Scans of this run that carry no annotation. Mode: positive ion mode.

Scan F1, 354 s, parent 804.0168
184.0722, 91;
265.2558, 34;
337.2835, 39;
339.2861, 83;
601.6355, 35;
603.5342, 999;
647.5262, 39;
745.5598, 151

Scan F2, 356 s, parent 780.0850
184.0722, 999;
185.0744, 52

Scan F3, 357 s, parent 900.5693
184.0741, 146;
653.5504, 109;
706.5400, 999;
900.5694, 216

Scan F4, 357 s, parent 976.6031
184.0729, 162;
782.5691, 999;
976.6016, 236

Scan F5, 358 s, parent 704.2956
125.0007, 51;
184.0734, 999;
185.0762, 93;
686.5733, 43

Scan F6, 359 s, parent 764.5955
337.2750, 148;
623.5053, 999

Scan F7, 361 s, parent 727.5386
125.0024, 121;
184.0752, 755;
299.2606, 50;
300.2615, 78;
345.2802, 43;
522.5317, 61;
544.5055, 388;
585.4958, 162;
586.4939, 998;
601.5214, 999;
601.5753, 37;
668.5013, 698;
725.2548, 31

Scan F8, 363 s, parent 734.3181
124.9994, 35;
184.0733, 999;
185.0768, 245;
186.0775, 88;
616.1767, 55

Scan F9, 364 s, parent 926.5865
184.0729, 123;
732.5554, 999;
926.5885, 276

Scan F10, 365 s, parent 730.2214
125.0035, 47;
184.0736, 999;
185.0739, 56

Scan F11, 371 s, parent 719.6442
125.0013, 34;
184.0732, 999;
185.0764, 313;
186.0781, 135;
701.5837, 35;
717.3227, 39

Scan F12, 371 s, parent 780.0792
184.0735, 464;
185.0722, 85;
592.5521, 122;
721.4585, 134;
758.5737, 999;
759.5677, 763;
759.5904, 118;
759.6252, 34;
760.5809, 835

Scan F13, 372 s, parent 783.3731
125.0002, 49;
184.0737, 999;
185.0763, 125;
781.0888, 43

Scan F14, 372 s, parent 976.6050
184.0735, 157;
782.5725, 999;
976.6035, 188

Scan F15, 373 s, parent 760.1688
125.0000, 57;
184.0736, 999;
185.0762, 162

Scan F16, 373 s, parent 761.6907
125.0000, 31;
184.0736, 999;
185.0766, 441;
186.0779, 318;
187.0807, 42;
759.1644, 61

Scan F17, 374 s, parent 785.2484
86.0973, 32;
124.9995, 67;
184.0736, 999;
185.0760, 293;
186.0770, 119;
502.3320, 64;
783.5688, 50

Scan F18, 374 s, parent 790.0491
478.3319, 32;
575.5023, 30;
603.5354, 131;
604.5405, 999;
661.9365, 50;
790.0502, 370

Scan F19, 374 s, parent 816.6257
184.0728, 204;
629.5524, 89;
630.5568, 122;
631.5581, 710;
758.5722, 999

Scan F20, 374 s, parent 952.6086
184.0729, 147;
758.5739, 999;
952.6043, 190

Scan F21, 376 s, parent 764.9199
579.5357, 999;
623.5041, 870

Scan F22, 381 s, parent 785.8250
86.0983, 38;
125.0001, 100;
184.0736, 999;
184.8557, 72;
184.9682, 32;
185.0755, 374;
783.0996, 172

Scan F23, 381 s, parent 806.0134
125.0009, 223;
166.0631, 46;
184.0731, 999;
184.8516, 32;
185.0752, 432;
503.3361, 58;
504.3379, 42;
522.3538, 39;
523.3622, 45;
602.5244, 32;
747.5745, 65;
784.5882, 33;
785.5952, 759

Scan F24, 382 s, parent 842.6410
184.0730, 119;
655.5668, 113;
656.5699, 204;
657.5739, 999;
784.5872, 595

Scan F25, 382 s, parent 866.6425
184.0735, 147;
657.5765, 31;
681.5834, 828;
808.5889, 999

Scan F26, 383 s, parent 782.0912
125.0045, 125;
184.0730, 999

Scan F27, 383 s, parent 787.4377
125.0007, 30;
184.0737, 999;
185.0765, 342;
186.0778, 218;
187.0798, 32;
602.5237, 39;
785.0832, 33

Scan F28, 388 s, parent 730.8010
184.0731, 999;
551.5230, 50;
575.4855, 31;
575.5056, 134;
589.5255, 31;
603.5358, 41;
604.5385, 683;
604.5844, 53;
713.6008, 57

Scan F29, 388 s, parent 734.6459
86.0984, 41;
125.0002, 103;
184.0737, 999;
184.8560, 96;
184.9662, 41;
185.0734, 71;
478.3309, 36;
496.3401, 58;
732.2447, 123

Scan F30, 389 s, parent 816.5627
184.0728, 275;
630.5574, 60;
631.5627, 999;
675.5338, 506;
758.5644, 71

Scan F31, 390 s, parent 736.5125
125.0001, 44;
184.0742, 999;
185.0769, 382;
186.0781, 163;
734.2446, 48

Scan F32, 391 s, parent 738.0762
125.0011, 56;
184.0737, 999;
185.0770, 414;
186.0781, 300;
187.0809, 44;
736.5749, 49

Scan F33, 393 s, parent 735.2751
124.9998, 55;
184.0735, 999;
185.0759, 53

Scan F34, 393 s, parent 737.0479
124.9996, 48;
184.0733, 999;
185.0763, 291;
186.0770, 142

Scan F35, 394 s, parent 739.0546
125.0023, 72;
127.0070, 53;
184.0726, 999;
184.0906, 162;
185.0750, 528;
186.0222, 38;
186.0764, 459;
187.0822, 222;
188.0836, 97

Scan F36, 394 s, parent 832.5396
86.0970, 8;
184.0735, 31;
266.2821, 23;
282.0381, 15;
364.2668, 16;
385.2771, 42;
387.3361, 7;
478.3315, 78;
551.5060, 41;
576.3007, 66;
627.5330, 48;
649.5200, 99;
713.4497, 21;
772.5231, 117;
773.5086, 54;
774.6057, 13;
829.9501, 10;
832.5424, 999

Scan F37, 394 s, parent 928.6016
184.0727, 139;
734.5713, 999;
928.6029, 200

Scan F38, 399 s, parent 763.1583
125.0002, 55;
184.0733, 999;
185.0766, 302;
186.0778, 116

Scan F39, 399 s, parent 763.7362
184.0737, 999;
185.0766, 455;
186.0779, 352;
187.0806, 47;
761.1772, 76

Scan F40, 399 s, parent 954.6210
184.0729, 136;
760.5849, 999;
954.6183, 187

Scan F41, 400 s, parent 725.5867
203.1799, 57;
204.1833, 35;
266.2853, 65;
267.2884, 54;
269.2267, 42;
270.2306, 38;
279.2688, 42;
280.2729, 34;
361.2755, 832;
362.2790, 999;
364.2628, 587;
365.2659, 485;
484.2834, 55;
485.2868, 87;
583.5107, 39;
584.5134, 454;
707.5219, 94;
723.2379, 37

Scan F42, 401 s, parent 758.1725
125.0004, 44;
184.0739, 999

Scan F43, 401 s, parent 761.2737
125.0007, 47;
184.0741, 999;
185.0760, 39

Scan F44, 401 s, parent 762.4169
125.0007, 42;
184.0740, 999;
185.0767, 269;
186.0786, 78

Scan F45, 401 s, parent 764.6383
184.0734, 977;
185.0779, 473;
186.0779, 497;
187.0797, 99;
579.5356, 999;
623.5097, 57;
762.1670, 59

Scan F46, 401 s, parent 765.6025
125.0061, 11;
184.0728, 112;
185.0780, 41;
186.0767, 77;
187.0762, 22;
188.0891, 18;
327.3037, 18;
579.5388, 56;
580.5388, 361;
580.5869, 12;
581.5084, 12;
624.5013, 23;
639.5659, 59;
763.1619, 23;
765.6056, 999

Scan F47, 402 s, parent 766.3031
184.0745, 281;
550.5519, 32;
580.5335, 33;
625.5197, 999

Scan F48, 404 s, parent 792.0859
184.0739, 253;
605.5468, 141;
606.5573, 999;
651.5364, 951

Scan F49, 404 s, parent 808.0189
125.0014, 35;
184.0736, 999;
185.0767, 60;
185.1046, 38;
390.2728, 37;
628.5405, 47;
749.5936, 862;
749.6454, 154;
772.5788, 105;
786.6176, 132;
808.0308, 89

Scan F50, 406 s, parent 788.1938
125.0003, 63;
184.0736, 999;
185.0767, 157;
786.5981, 145

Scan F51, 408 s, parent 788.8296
124.9999, 70;
184.0733, 999;
185.0757, 515;
186.0774, 237;
786.1100, 131

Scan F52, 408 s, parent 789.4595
124.9998, 38;
184.0732, 999;
185.0767, 385;
186.0775, 244;
787.1027, 46

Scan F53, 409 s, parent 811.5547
125.0000, 82;
184.0733, 999;
185.0755, 340;
809.0345, 146

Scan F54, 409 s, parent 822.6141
124.9990, 135;
184.0734, 999;
185.0753, 413;
507.3615, 35;
526.3345, 43;
605.5442, 68;
653.5449, 47;
811.6086, 814;
822.6149, 807

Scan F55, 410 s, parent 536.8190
147.0648, 209;
221.0889, 190;
265.0263, 142;
267.0003, 133;
281.0530, 999;
282.0538, 127;
299.0592, 131;
326.9676, 105;
341.0193, 129;
344.9739, 65;
415.0409, 362;
415.0607, 71;
416.0370, 95;
503.1012, 183;
504.1025, 157;
518.4977, 199;
519.1448, 504;
519.1714, 133

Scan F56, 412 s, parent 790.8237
184.0738, 282;
185.0767, 139;
186.0779, 131;
187.0812, 31;
605.5510, 999

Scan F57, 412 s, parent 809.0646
125.0003, 40;
146.9826, 169;
184.0728, 409;
185.0817, 45;
186.0875, 55;
465.2395, 51;
603.5350, 175;
605.5493, 235;
605.5764, 152;
625.5152, 743;
625.5544, 59;
653.5636, 48;
749.5092, 999;
749.5789, 52;
790.6277, 47

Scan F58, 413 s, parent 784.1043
125.0017, 59;
184.0743, 999;
185.0799, 88;
335.2685, 116;
337.2775, 132

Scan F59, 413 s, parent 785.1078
125.0014, 39;
184.0741, 999;
185.0753, 42;
457.1987, 48;
457.2141, 46;
458.2099, 73;
503.3280, 36;
506.3648, 53;
603.5367, 181;
604.5462, 153

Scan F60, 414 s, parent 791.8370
184.0737, 50;
186.0786, 32;
605.5523, 99;
606.5555, 999;
650.5225, 66;
748.5026, 36

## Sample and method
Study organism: Homo sapiens/Rattus norvegicus
Method: QTOF positive mode
Project: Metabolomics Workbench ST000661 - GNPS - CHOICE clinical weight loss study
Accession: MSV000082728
